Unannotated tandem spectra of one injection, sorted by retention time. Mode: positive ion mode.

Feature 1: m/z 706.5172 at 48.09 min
117.091 ... 100
115.076 ... 73
227.200 ... 64
99.081 ... 28
175.133 ... 28
157.122 ... 20
149.023 ... 19
113.060 ... 14
133.086 ... 13
255.232 ... 10
108.086 ... 10
101.097 ... 10
199.169 ... 10
233.174 ... 9
171.138 ... 9
109.102 ... 9
283.262 ... 9
101.060 ... 8
118.094 ... 7
264.268 ... 7
278.284 ... 6
123.117 ... 6
307.262 ... 6
213.184 ... 6
340.358 ... 5
121.065 ... 5
116.079 ... 5
121.101 ... 4

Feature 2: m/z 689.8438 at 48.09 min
309.279 ... 100
171.138 ... 81
227.200 ... 47
175.133 ... 25
310.282 ... 23
299.061 ... 21
357.068 ... 20
301.059 ... 18
355.070 ... 14
282.279 ... 13
300.062 ... 13
285.009 ... 12
356.070 ... 12
233.174 ... 11
287.007 ... 10
157.122 ... 10
225.042 ... 10
223.063 ... 9
340.357 ... 9
149.023 ... 8
184.074 ... 8
172.141 ... 8
286.010 ... 7
283.263 ... 6
361.026 ... 6
358.068 ... 6
264.268 ... 5
307.263 ... 5

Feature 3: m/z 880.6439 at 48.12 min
227.201 ... 100
255.232 ... 86
299.062 ... 82
359.028 ... 74
355.070 ... 71
285.010 ... 61
149.023 ... 53
225.043 ... 41
175.133 ... 38
133.086 ... 37
307.263 ... 34
360.029 ... 33
167.056 ... 32
523.473 ... 30
177.040 ... 25
340.357 ... 25
199.169 ... 24
356.070 ... 24
300.063 ... 23
157.122 ... 21
223.063 ... 20
309.279 ... 18
418.995 ... 18
299.258 ... 18
357.068 ... 15
123.117 ... 14
286.011 ... 13
361.027 ... 13

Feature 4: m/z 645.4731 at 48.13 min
227.200 ... 100
276.268 ... 100
264.268 ... 89
175.133 ... 61
283.263 ... 47
171.138 ... 31
278.284 ... 30
157.122 ... 25
233.174 ... 21
255.232 ... 17
277.271 ... 16
265.271 ... 15
149.023 ... 12
362.139 ... 12
340.358 ... 11
264.065 ... 10
290.284 ... 9
621.417 ... 9
307.264 ... 9
199.169 ... 9
563.376 ... 8
173.072 ... 7
163.148 ... 6
304.096 ... 6
505.334 ... 6
447.292 ... 5
135.117 ... 5
159.138 ... 5

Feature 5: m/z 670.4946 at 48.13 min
285.009 ... 100
227.200 ... 99
355.070 ... 88
299.061 ... 75
356.070 ... 40
359.028 ... 37
175.133 ... 35
286.010 ... 30
225.043 ... 27
357.068 ... 24
360.028 ... 22
300.062 ... 22
287.007 ... 19
340.357 ... 19
223.064 ... 17
361.026 ... 16
233.174 ... 15
239.237 ... 15
149.023 ... 14
157.122 ... 13
301.059 ... 12
268.978 ... 12
670.496 ... 11
167.055 ... 10
590.512 ... 9
264.268 ... 9
239.094 ... 8
303.020 ... 7

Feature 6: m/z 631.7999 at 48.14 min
264.268 ... 100
175.133 ... 60
227.201 ... 37
149.023 ... 29
157.122 ... 28
233.175 ... 26
278.284 ... 25
228.204 ... 23
133.086 ... 10
413.266 ... 10
307.263 ... 8
290.284 ... 7
176.137 ... 7
362.139 ... 6
447.292 ... 6
505.335 ... 6
447.150 ... 6
264.065 ... 6
621.418 ... 5
265.273 ... 5
291.216 ... 5
159.138 ... 5
459.150 ... 5
531.166 ... 5
563.377 ... 5
573.077 ... 4
389.249 ... 4
299.062 ... 4

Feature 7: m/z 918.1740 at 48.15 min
415.175 ... 100
471.237 ... 71
527.300 ... 57
416.179 ... 30
563.228 ... 26
259.169 ... 26
219.174 ... 25
528.303 ... 25
163.112 ... 25
472.241 ... 23
675.352 ... 15
619.290 ... 15
149.060 ... 12
260.173 ... 11
133.086 ... 11
564.230 ... 10
731.413 ... 9
149.023 ... 8
732.415 ... 8
264.268 ... 8
175.133 ... 8
227.200 ... 8
299.061 ... 8
523.474 ... 8
307.262 ... 7
620.295 ... 6
676.355 ... 6
203.107 ... 6

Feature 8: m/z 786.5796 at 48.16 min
340.357 ... 100
341.360 ... 26
523.472 ... 23
357.209 ... 19
175.133 ... 17
307.263 ... 11
227.200 ... 11
336.173 ... 9
524.475 ... 8
233.175 ... 8
394.301 ... 8
184.073 ... 6
393.298 ... 6
356.212 ... 6
369.336 ... 6
338.192 ... 6
264.268 ... 5
299.061 ... 5
339.196 ... 5
375.219 ... 5
309.279 ... 5
199.169 ... 4
359.029 ... 4
433.246 ... 4
413.267 ... 4
225.042 ... 3
299.257 ... 3
414.271 ... 3

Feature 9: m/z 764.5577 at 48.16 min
117.091 ... 100
115.076 ... 97
175.133 ... 39
149.023 ... 38
342.300 ... 32
113.060 ... 25
157.122 ... 22
133.086 ... 21
252.269 ... 18
184.073 ... 17
227.201 ... 13
109.102 ... 13
307.263 ... 12
108.086 ... 11
238.253 ... 11
270.279 ... 10
328.285 ... 10
343.304 ... 9
340.357 ... 9
591.546 ... 8
233.175 ... 8
121.102 ... 7
123.117 ... 7
118.095 ... 7
116.079 ... 7
352.194 ... 6
406.273 ... 6
393.299 ... 6

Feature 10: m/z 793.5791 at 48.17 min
149.023 ... 100
117.091 ... 25
115.076 ... 22
167.034 ... 16
175.133 ... 13
113.060 ... 8
157.122 ... 8
468.157 ... 8
451.153 ... 8
299.258 ... 7
133.086 ... 7
150.027 ... 6
307.263 ... 5
450.146 ... 5
233.174 ... 5
369.336 ... 4
227.200 ... 4
523.472 ... 4
409.328 ... 4
340.357 ... 3
123.117 ... 3
225.932 ... 3
370.340 ... 3
469.162 ... 2

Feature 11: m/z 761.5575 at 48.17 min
227.200 ... 100
342.300 ... 72
175.133 ... 55
184.073 ... 44
328.284 ... 41
340.285 ... 39
307.263 ... 36
299.061 ... 35
340.357 ... 32
591.545 ... 31
252.269 ... 26
233.175 ... 24
157.122 ... 20
359.028 ... 20
270.279 ... 20
424.282 ... 20
238.253 ... 19
406.272 ... 19
283.263 ... 18
228.204 ... 17
393.296 ... 17
199.169 ... 16
355.070 ... 15
225.043 ... 13
285.010 ... 13
410.268 ... 12
300.062 ... 12
351.192 ... 12

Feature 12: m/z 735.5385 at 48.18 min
117.091 ... 100
115.076 ... 78
328.284 ... 55
227.200 ... 42
149.023 ... 41
175.133 ... 39
171.138 ... 22
157.122 ... 21
309.278 ... 20
184.073 ... 18
113.060 ... 16
108.086 ... 14
133.086 ... 13
329.288 ... 12
233.175 ... 11
341.361 ... 10
109.102 ... 9
307.262 ... 9
174.992 ... 9
340.357 ... 8
118.095 ... 8
342.363 ... 7
228.204 ... 6
123.117 ... 6
116.079 ... 5
310.281 ... 5
121.102 ... 5
105.034 ... 5

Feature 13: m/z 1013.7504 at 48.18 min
357.209 ... 100
416.147 ... 59
282.279 ... 43
605.562 ... 42
149.023 ... 42
227.200 ... 40
299.062 ... 36
356.213 ... 35
375.220 ... 34
523.473 ... 32
264.268 ... 31
336.175 ... 30
270.279 ... 29
623.572 ... 29
225.043 ... 27
358.214 ... 26
339.195 ... 26
369.336 ... 25
259.169 ... 25
307.263 ... 24
269.247 ... 21
338.193 ... 21
173.060 ... 20
359.030 ... 20
457.267 ... 20
337.180 ... 18
433.246 ... 18
606.565 ... 17

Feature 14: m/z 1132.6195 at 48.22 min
212.103 ... 100
258.108 ... 75
487.215 ... 72
340.161 ... 54
259.091 ... 49
259.169 ... 40
523.473 ... 40
276.118 ... 36
243.109 ... 32
316.165 ... 30
355.124 ... 28
370.209 ... 26
299.258 ... 26
195.077 ... 25
453.161 ... 25
241.082 ... 23
334.176 ... 23
323.135 ... 22
264.269 ... 22
500.280 ... 22
415.233 ... 22
247.144 ... 21
261.160 ... 20
299.060 ... 20
425.167 ... 20
470.189 ... 20
390.161 ... 20
373.138 ... 19

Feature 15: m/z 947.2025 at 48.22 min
133.086 ... 100
175.133 ... 97
307.263 ... 77
299.061 ... 73
264.268 ... 62
259.169 ... 56
227.200 ... 54
225.043 ... 47
173.059 ... 44
149.023 ... 41
157.122 ... 40
523.471 ... 40
340.357 ... 39
485.316 ... 38
219.175 ... 38
359.027 ... 35
167.056 ... 32
285.010 ... 31
355.070 ... 28
429.247 ... 27
278.283 ... 27
173.133 ... 25
323.257 ... 25
255.232 ... 24
135.117 ... 23
487.143 ... 22
233.174 ... 22
177.112 ... 22

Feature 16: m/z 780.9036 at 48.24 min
175.133 ... 100
227.200 ... 91
252.268 ... 58
233.175 ... 51
307.263 ... 49
340.357 ... 46
253.272 ... 41
270.279 ... 38
359.028 ... 33
167.034 ... 30
425.284 ... 30
299.062 ... 28
424.282 ... 26
271.282 ... 25
357.068 ... 24
355.070 ... 24
406.271 ... 24
407.274 ... 23
606.566 ... 23
393.298 ... 23
255.231 ... 23
361.026 ... 20
301.060 ... 20
522.526 ... 19
285.009 ... 18
283.263 ... 18
360.029 ... 17
225.043 ... 16

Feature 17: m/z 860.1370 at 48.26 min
469.328 ... 100
413.266 ... 99
149.023 ... 65
175.133 ... 62
133.086 ... 51
299.061 ... 45
307.263 ... 44
470.334 ... 37
157.122 ... 36
225.043 ... 32
359.029 ... 32
414.270 ... 32
301.142 ... 31
227.200 ... 28
355.070 ... 24
285.009 ... 24
167.056 ... 22
233.174 ... 22
255.232 ... 19
264.269 ... 19
450.392 ... 18
523.472 ... 17
173.059 ... 16
340.357 ... 15
415.181 ... 15
329.172 ... 15
121.101 ... 14
418.995 ... 14

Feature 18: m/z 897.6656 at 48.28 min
227.201 ... 100
255.232 ... 98
199.169 ... 44
309.279 ... 29
256.235 ... 18
310.282 ... 18
228.204 ... 17
200.173 ... 13
283.263 ... 7
299.061 ... 6
359.028 ... 6
340.357 ... 5
175.133 ... 5
133.086 ... 5
355.069 ... 4
307.263 ... 4
285.009 ... 4
149.023 ... 3
225.043 ... 3
523.471 ... 3
299.258 ... 3
167.056 ... 3
311.284 ... 3
259.169 ... 2
418.996 ... 2
451.154 ... 2
157.122 ... 2
300.062 ... 2

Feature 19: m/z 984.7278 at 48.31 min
264.268 ... 100
389.159 ... 82
462.189 ... 62
299.061 ... 61
390.168 ... 54
225.043 ... 53
195.084 ... 50
227.200 ... 47
481.284 ... 47
149.023 ... 44
576.495 ... 43
359.028 ... 40
307.263 ... 37
278.284 ... 37
175.133 ... 37
259.169 ... 35
523.472 ... 30
275.117 ... 30
309.279 ... 29
265.271 ... 29
355.070 ... 28
482.286 ... 27
199.169 ... 26
285.009 ... 23
255.232 ... 23
418.994 ... 21
351.196 ... 20
219.174 ... 20

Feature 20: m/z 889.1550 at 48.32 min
175.133 ... 100
577.036 ... 94
133.086 ... 88
359.028 ... 86
576.038 ... 82
299.062 ... 75
149.023 ... 74
307.263 ... 64
225.043 ... 61
575.038 ... 60
501.019 ... 55
502.020 ... 54
503.016 ... 53
285.009 ... 53
157.122 ... 46
167.056 ... 44
227.200 ... 44
233.174 ... 42
355.071 ... 39
264.269 ... 38
239.095 ... 38
725.073 ... 38
724.076 ... 36
578.034 ... 35
427.000 ... 28
523.472 ... 28
255.232 ... 26
323.257 ... 26

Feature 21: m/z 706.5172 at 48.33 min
117.091 ... 100
115.076 ... 80
227.200 ... 51
175.133 ... 33
99.081 ... 32
264.268 ... 22
157.122 ... 21
278.284 ... 15
113.060 ... 14
108.086 ... 14
133.086 ... 13
149.023 ... 12
101.097 ... 10
109.101 ... 9
101.060 ... 8
233.174 ... 8
118.095 ... 8
184.074 ... 7
199.169 ... 6
123.117 ... 6
307.262 ... 6
116.079 ... 6
255.232 ... 6
171.138 ... 5
340.357 ... 5
121.101 ... 5
159.138 ... 5
299.061 ... 5

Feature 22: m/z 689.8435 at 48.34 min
227.200 ... 100
175.133 ... 69
184.073 ... 62
357.068 ... 57
299.061 ... 54
301.059 ... 48
309.278 ... 46
171.138 ... 42
355.070 ... 40
285.009 ... 37
300.062 ... 34
356.070 ... 32
340.357 ... 32
233.175 ... 32
157.122 ... 31
287.007 ... 31
225.043 ... 25
223.064 ... 24
282.279 ... 22
286.009 ... 19
358.068 ... 19
264.268 ... 19
149.023 ... 17
361.026 ... 16
268.263 ... 14
359.027 ... 13
255.232 ... 13
307.263 ... 11

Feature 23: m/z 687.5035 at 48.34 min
355.070 ... 100
299.061 ... 75
285.009 ... 45
356.070 ... 42
223.064 ... 33
357.068 ... 28
225.043 ... 25
300.062 ... 24
359.028 ... 23
301.059 ... 16
286.010 ... 14
360.028 ... 10
233.175 ... 10
281.050 ... 9
287.007 ... 8
373.080 ... 8
361.026 ... 8
224.064 ... 7
303.020 ... 7
429.089 ... 7
358.068 ... 6
268.977 ... 6
227.200 ... 6
227.022 ... 6
590.512 ... 6
226.043 ... 5
430.089 ... 4
307.262 ... 4

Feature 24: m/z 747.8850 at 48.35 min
328.284 ... 100
175.133 ... 24
342.300 ... 18
340.357 ... 17
227.201 ... 11
233.175 ... 11
299.061 ... 10
184.074 ... 10
358.196 ... 10
307.263 ... 9
359.028 ... 9
157.122 ... 9
351.195 ... 8
355.070 ... 7
361.026 ... 6
352.193 ... 6
353.201 ... 6
326.178 ... 6
225.042 ... 6
285.009 ... 6
418.995 ... 5
360.028 ... 5
341.360 ... 5
300.062 ... 4
195.084 ... 4
357.068 ... 4
356.072 ... 4
387.207 ... 4

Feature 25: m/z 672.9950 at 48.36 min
227.201 ... 100
576.496 ... 24
228.204 ... 17
357.068 ... 17
355.070 ... 14
239.237 ... 14
233.175 ... 13
356.070 ... 13
299.061 ... 12
309.278 ... 12
285.009 ... 11
240.240 ... 11
577.500 ... 10
386.298 ... 9
287.007 ... 9
301.060 ... 8
385.295 ... 7
286.010 ... 7
307.263 ... 7
591.515 ... 7
300.062 ... 6
361.027 ... 5
278.284 ... 5
358.068 ... 5
264.269 ... 5
359.028 ... 5
340.357 ... 5
225.043 ... 4

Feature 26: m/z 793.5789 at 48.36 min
117.091 ... 100
115.076 ... 94
149.023 ... 94
175.133 ... 53
227.200 ... 38
113.060 ... 32
157.122 ... 28
133.086 ... 28
307.263 ... 26
451.153 ... 24
299.258 ... 23
255.232 ... 22
468.157 ... 22
233.174 ... 18
450.146 ... 14
523.473 ... 13
167.034 ... 13
340.357 ... 11
123.117 ... 10
252.268 ... 8
118.095 ... 8
225.932 ... 8
469.164 ... 8
299.061 ... 7
119.086 ... 7
413.267 ... 7
176.136 ... 7
121.101 ... 6

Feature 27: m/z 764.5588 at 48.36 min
117.091 ... 100
115.076 ... 89
175.133 ... 38
149.023 ... 30
342.300 ... 28
113.060 ... 25
252.268 ... 24
157.122 ... 23
133.086 ... 21
238.253 ... 19
184.074 ... 15
270.279 ... 14
591.546 ... 14
307.262 ... 12
227.200 ... 12
109.102 ... 11
352.194 ... 11
233.174 ... 10
256.263 ... 10
328.284 ... 10
108.086 ... 10
340.357 ... 9
119.086 ... 8
424.282 ... 8
255.232 ... 8
592.548 ... 8
278.285 ... 8
427.240 ... 8

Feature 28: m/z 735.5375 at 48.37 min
117.091 ... 100
115.076 ... 82
227.200 ... 40
175.133 ... 38
149.023 ... 25
157.122 ... 21
328.284 ... 20
113.060 ... 17
184.073 ... 16
133.086 ... 15
108.086 ... 13
233.174 ... 11
171.138 ... 10
307.263 ... 10
109.102 ... 9
340.357 ... 8
341.361 ... 8
309.279 ... 8
283.263 ... 7
118.095 ... 7
264.268 ... 6
228.204 ... 6
174.992 ... 6
116.079 ... 5
342.364 ... 5
255.232 ... 5
105.034 ... 5
123.117 ... 4

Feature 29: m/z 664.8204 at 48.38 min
278.284 ... 100
264.268 ... 79
227.200 ... 42
359.028 ... 34
175.133 ... 25
279.287 ... 21
265.272 ... 18
276.268 ... 14
340.357 ... 13
283.263 ... 13
157.122 ... 11
233.175 ... 10
171.138 ... 8
228.204 ... 7
285.009 ... 7
225.043 ... 6
167.056 ... 6
532.509 ... 5
299.061 ... 5
239.095 ... 5
255.232 ... 4
495.266 ... 4
355.070 ... 4
277.273 ... 4
199.169 ... 4
307.263 ... 4
149.023 ... 4
290.284 ... 3

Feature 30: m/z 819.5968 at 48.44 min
299.061 ... 100
227.200 ... 96
255.232 ... 80
285.009 ... 76
359.028 ... 72
355.070 ... 62
300.062 ... 46
307.263 ... 40
301.059 ... 38
175.133 ... 38
225.043 ... 36
356.070 ... 35
287.007 ... 34
360.029 ... 33
286.010 ... 31
357.068 ... 31
361.026 ... 31
429.261 ... 28
239.095 ... 27
269.211 ... 27
264.268 ... 23
340.357 ... 20
241.179 ... 18
344.975 ... 17
223.063 ... 16
233.174 ... 15
239.237 ... 14
357.185 ... 13

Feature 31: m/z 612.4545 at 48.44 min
227.200 ... 100
175.133 ... 30
285.009 ... 29
355.070 ... 25
299.061 ... 23
264.268 ... 15
537.210 ... 14
149.023 ... 14
233.175 ... 14
157.122 ... 13
228.204 ... 13
286.009 ... 12
356.070 ... 12
526.182 ... 11
287.007 ... 10
300.061 ... 9
133.086 ... 8
357.069 ... 8
225.043 ... 7
239.094 ... 7
525.176 ... 7
340.357 ... 6
359.027 ... 6
223.063 ... 6
167.056 ... 6
538.214 ... 6
301.058 ... 5
278.284 ... 5

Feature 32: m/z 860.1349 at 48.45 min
469.329 ... 100
413.267 ... 99
175.133 ... 70
149.023 ... 70
133.086 ... 62
307.263 ... 45
340.357 ... 44
227.200 ... 43
157.122 ... 41
299.061 ... 39
470.333 ... 39
301.141 ... 34
414.270 ... 33
225.043 ... 32
359.028 ... 30
264.268 ... 29
233.175 ... 24
468.442 ... 21
285.010 ... 21
329.172 ... 21
355.070 ... 20
255.231 ... 20
167.056 ... 20
123.117 ... 17
468.103 ... 16
119.086 ... 16
239.093 ... 16
469.101 ... 15

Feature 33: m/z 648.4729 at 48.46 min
278.284 ... 100
264.268 ... 79
117.091 ... 78
115.076 ... 56
227.201 ... 45
171.138 ... 42
309.279 ... 33
99.081 ... 29
175.133 ... 24
279.287 ... 22
97.065 ... 17
265.272 ... 16
157.122 ... 14
276.269 ... 10
101.097 ... 10
310.282 ... 10
108.086 ... 10
95.086 ... 10
290.284 ... 9
113.060 ... 9
228.204 ... 7
233.174 ... 7
101.060 ... 7
133.086 ... 7
109.102 ... 6
118.095 ... 6
172.141 ... 6
149.023 ... 6

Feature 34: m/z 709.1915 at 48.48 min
264.268 ... 100
227.201 ... 98
175.133 ... 62
340.357 ... 50
157.122 ... 25
233.175 ... 24
537.489 ... 20
228.204 ... 18
299.257 ... 16
265.272 ... 16
278.284 ... 15
307.263 ... 14
255.232 ... 14
282.279 ... 13
252.269 ... 12
313.273 ... 12
647.423 ... 12
149.023 ... 12
341.361 ... 9
199.169 ... 9
171.138 ... 8
518.494 ... 8
538.492 ... 8
283.261 ... 8
184.073 ... 7
239.237 ... 7
359.028 ... 7
176.136 ... 6

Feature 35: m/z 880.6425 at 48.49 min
227.201 ... 100
358.196 ... 48
255.232 ... 31
359.199 ... 23
199.169 ... 15
228.204 ... 14
149.023 ... 11
309.278 ... 10
360.196 ... 7
310.282 ... 7
175.133 ... 7
195.084 ... 7
133.086 ... 7
343.172 ... 7
359.028 ... 7
299.062 ... 6
200.173 ... 6
340.358 ... 6
307.263 ... 6
355.070 ... 5
225.043 ... 5
389.161 ... 5
285.010 ... 5
416.147 ... 4
157.122 ... 4
167.056 ... 4
184.073 ... 3
344.176 ... 3

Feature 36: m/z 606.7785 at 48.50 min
227.200 ... 100
175.133 ... 25
228.204 ... 19
591.546 ... 14
285.009 ... 12
355.070 ... 11
157.122 ... 10
268.263 ... 10
359.029 ... 10
225.043 ... 9
299.062 ... 9
239.094 ... 8
256.264 ... 8
284.266 ... 8
233.175 ... 7
133.086 ... 7
266.958 ... 7
283.262 ... 7
255.232 ... 6
171.138 ... 5
282.279 ... 5
270.279 ... 5
167.055 ... 5
534.034 ... 4
533.037 ... 4
547.041 ... 4
323.093 ... 4
502.049 ... 4

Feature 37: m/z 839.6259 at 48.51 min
227.201 ... 100
255.232 ... 57
117.091 ... 41
149.023 ... 29
175.133 ... 23
187.075 ... 18
133.086 ... 18
307.263 ... 15
228.204 ... 14
157.122 ... 13
233.174 ... 12
256.235 ... 9
243.138 ... 9
299.061 ... 9
451.154 ... 9
299.258 ... 9
340.357 ... 8
184.074 ... 7
393.299 ... 7
359.029 ... 7
253.216 ... 6
449.359 ... 6
199.169 ... 6
226.941 ... 6
264.268 ... 6
225.043 ... 6
225.185 ... 6
123.117 ... 6

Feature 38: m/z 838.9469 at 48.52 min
227.201 ... 100
255.232 ... 61
175.133 ... 35
187.075 ... 21
307.263 ... 20
393.297 ... 17
233.175 ... 15
299.258 ... 14
228.204 ... 13
451.153 ... 11
449.361 ... 11
243.138 ... 11
340.358 ... 10
468.159 ... 9
299.062 ... 9
523.472 ... 8
256.235 ... 8
184.073 ... 8
469.328 ... 7
450.150 ... 7
413.266 ... 7
355.069 ... 7
427.239 ... 7
264.269 ... 6
225.043 ... 6
359.028 ... 6
226.940 ... 6
269.211 ... 6

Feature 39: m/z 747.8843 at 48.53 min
328.284 ... 100
342.300 ... 43
175.133 ... 33
358.196 ... 24
184.073 ... 18
233.175 ... 15
340.357 ... 14
329.288 ... 13
307.263 ... 13
227.201 ... 12
157.122 ... 12
195.084 ... 10
299.062 ... 9
359.199 ... 8
351.193 ... 8
352.193 ... 8
326.178 ... 7
353.201 ... 7
359.028 ... 7
361.026 ... 7
343.303 ... 6
285.009 ... 5
225.043 ... 5
360.029 ... 5
169.990 ... 5
355.069 ... 5
309.279 ... 4
413.266 ... 4

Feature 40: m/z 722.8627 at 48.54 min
175.133 ... 100
264.268 ... 65
227.201 ... 45
233.175 ... 42
157.122 ... 42
313.274 ... 39
278.284 ... 30
535.473 ... 30
307.263 ... 30
340.357 ... 23
523.472 ... 23
255.232 ... 19
413.266 ... 15
199.169 ... 15
171.138 ... 14
283.263 ... 14
299.257 ... 13
159.138 ... 11
184.073 ... 9
536.476 ... 9
176.137 ... 9
537.488 ... 8
177.113 ... 8
299.061 ... 8
185.153 ... 8
309.279 ... 8
314.276 ... 7
291.212 ... 7

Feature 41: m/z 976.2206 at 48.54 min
832.241 ... 100
259.169 ... 81
307.263 ... 77
225.043 ... 76
264.269 ... 74
278.284 ... 64
299.062 ... 63
149.024 ... 57
175.133 ... 52
227.200 ... 41
359.028 ... 39
523.471 ... 37
173.060 ... 36
833.240 ... 34
157.122 ... 32
299.259 ... 29
285.010 ... 28
340.357 ... 27
135.117 ... 26
260.172 ... 23
238.252 ... 23
309.278 ... 23
355.069 ... 22
323.258 ... 22
817.217 ... 22
147.117 ... 22
265.273 ... 21
233.175 ... 21

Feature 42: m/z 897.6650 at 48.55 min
358.196 ... 100
227.200 ... 59
255.232 ... 43
359.199 ... 35
199.169 ... 30
309.278 ... 23
340.357 ... 17
311.293 ... 13
310.282 ... 13
389.160 ... 12
171.138 ... 11
200.173 ... 11
195.084 ... 10
228.204 ... 10
175.133 ... 10
343.172 ... 10
360.196 ... 9
133.086 ... 8
299.062 ... 8
256.235 ... 7
149.023 ... 7
307.263 ... 6
359.028 ... 6
283.263 ... 6
225.042 ... 5
390.163 ... 5
285.009 ... 5
167.056 ... 5

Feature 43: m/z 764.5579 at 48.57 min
255.232 ... 100
227.201 ... 92
117.091 ... 69
115.076 ... 60
342.300 ... 39
175.133 ... 23
149.023 ... 19
256.235 ... 19
228.204 ... 18
113.060 ... 18
133.086 ... 14
252.269 ... 13
157.122 ... 13
238.253 ... 12
184.073 ... 12
591.546 ... 10
343.304 ... 10
270.279 ... 9
307.263 ... 8
109.102 ... 8
256.263 ... 8
233.175 ... 7
328.284 ... 7
278.284 ... 6
108.086 ... 6
352.194 ... 6
340.356 ... 6
119.086 ... 6

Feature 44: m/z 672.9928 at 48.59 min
227.200 ... 100
239.237 ... 32
385.294 ... 18
240.240 ... 18
228.204 ... 17
386.298 ... 15
233.175 ... 14
355.070 ... 11
299.061 ... 11
357.068 ... 11
309.279 ... 11
576.497 ... 11
285.009 ... 9
356.071 ... 8
307.263 ... 8
367.284 ... 7
278.284 ... 6
478.220 ... 6
287.007 ... 6
300.061 ... 6
301.059 ... 5
368.288 ... 5
264.268 ... 5
591.516 ... 5
361.026 ... 5
359.027 ... 5
286.010 ... 4
221.227 ... 4

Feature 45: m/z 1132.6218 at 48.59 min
212.103 ... 100
258.108 ... 82
487.214 ... 68
259.092 ... 48
340.162 ... 47
259.169 ... 37
316.166 ... 34
243.109 ... 33
276.119 ... 32
227.201 ... 32
264.269 ... 28
334.176 ... 26
299.062 ... 26
195.077 ... 24
390.162 ... 23
241.082 ... 23
225.043 ... 22
355.124 ... 22
453.163 ... 22
500.284 ... 21
425.167 ... 20
247.144 ... 20
299.171 ... 20
373.135 ... 19
470.184 ... 19
323.135 ... 19
370.210 ... 18
261.160 ... 18

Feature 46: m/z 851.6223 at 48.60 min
149.023 ... 100
359.028 ... 62
285.009 ... 42
355.070 ... 37
299.062 ... 37
227.200 ... 26
255.232 ... 24
360.029 ... 22
167.034 ... 15
167.056 ... 15
356.070 ... 15
199.169 ... 14
225.043 ... 13
361.026 ... 13
286.010 ... 12
300.062 ... 12
223.064 ... 11
358.196 ... 10
357.068 ... 10
287.007 ... 8
309.279 ... 7
301.059 ... 7
303.020 ... 7
283.263 ... 6
268.978 ... 6
150.027 ... 6
149.044 ... 5
342.995 ... 4

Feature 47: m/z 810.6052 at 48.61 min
227.201 ... 100
255.232 ... 96
256.235 ... 50
228.204 ... 45
117.091 ... 16
115.076 ... 14
283.263 ... 14
199.169 ... 13
149.023 ... 12
175.133 ... 11
284.266 ... 8
113.060 ... 7
257.238 ... 6
133.086 ... 6
229.206 ... 5
200.173 ... 5
157.122 ... 5
233.175 ... 5
307.263 ... 4
299.258 ... 4
313.273 ... 3
340.357 ... 3
127.112 ... 2
123.117 ... 2
311.258 ... 2
451.155 ... 2

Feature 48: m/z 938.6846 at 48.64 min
358.196 ... 100
359.199 ... 28
227.200 ... 26
389.160 ... 18
255.232 ... 16
288.290 ... 14
133.086 ... 13
199.169 ... 12
195.084 ... 11
309.279 ... 11
343.173 ... 10
359.028 ... 9
299.060 ... 9
149.023 ... 9
225.043 ... 8
307.264 ... 8
175.134 ... 7
264.270 ... 7
278.285 ... 6
355.068 ... 6
546.506 ... 6
360.195 ... 6
157.122 ... 5
547.510 ... 5
390.163 ... 4
418.995 ... 4
523.473 ... 4
193.069 ... 4

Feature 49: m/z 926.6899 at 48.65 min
149.023 ... 100
299.061 ... 44
227.200 ... 38
358.196 ... 37
133.086 ... 31
355.070 ... 29
359.028 ... 28
307.263 ... 26
175.133 ... 26
225.043 ... 26
285.009 ... 22
255.231 ... 17
167.056 ... 16
300.062 ... 14
167.034 ... 14
157.122 ... 14
223.063 ... 13
360.028 ... 12
233.175 ... 12
278.284 ... 12
356.071 ... 11
359.200 ... 11
173.059 ... 10
199.169 ... 10
150.027 ... 10
195.084 ... 9
264.268 ... 9
418.996 ... 9

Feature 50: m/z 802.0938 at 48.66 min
413.266 ... 100
149.023 ... 45
301.141 ... 35
414.269 ... 22
150.112 ... 18
117.091 ... 18
115.076 ... 17
150.027 ... 14
340.357 ... 13
175.133 ... 10
227.201 ... 9
113.060 ... 7
189.016 ... 7
133.086 ... 5
157.122 ... 5
167.034 ... 5
307.263 ... 5
119.086 ... 5
219.174 ... 5
171.005 ... 5
523.472 ... 5
302.144 ... 5
731.380 ... 4
264.269 ... 4
341.361 ... 4
151.029 ... 4
359.027 ... 4
299.062 ... 4

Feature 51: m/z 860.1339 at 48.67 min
469.329 ... 100
413.266 ... 87
149.023 ... 80
175.133 ... 63
227.200 ... 51
133.086 ... 46
307.263 ... 36
157.122 ... 33
470.332 ... 32
301.141 ... 29
329.173 ... 29
414.270 ... 29
299.062 ... 25
233.175 ... 25
340.357 ... 23
468.104 ... 23
225.043 ... 20
467.102 ... 19
119.086 ... 17
359.029 ... 16
469.100 ... 16
189.016 ... 15
150.027 ... 13
121.101 ... 13
278.284 ... 13
285.009 ... 13
173.060 ... 12
355.069 ... 11

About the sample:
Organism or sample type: Theonella swinhoei
MS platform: Q Exactive
Strain: yellow chemotype
Data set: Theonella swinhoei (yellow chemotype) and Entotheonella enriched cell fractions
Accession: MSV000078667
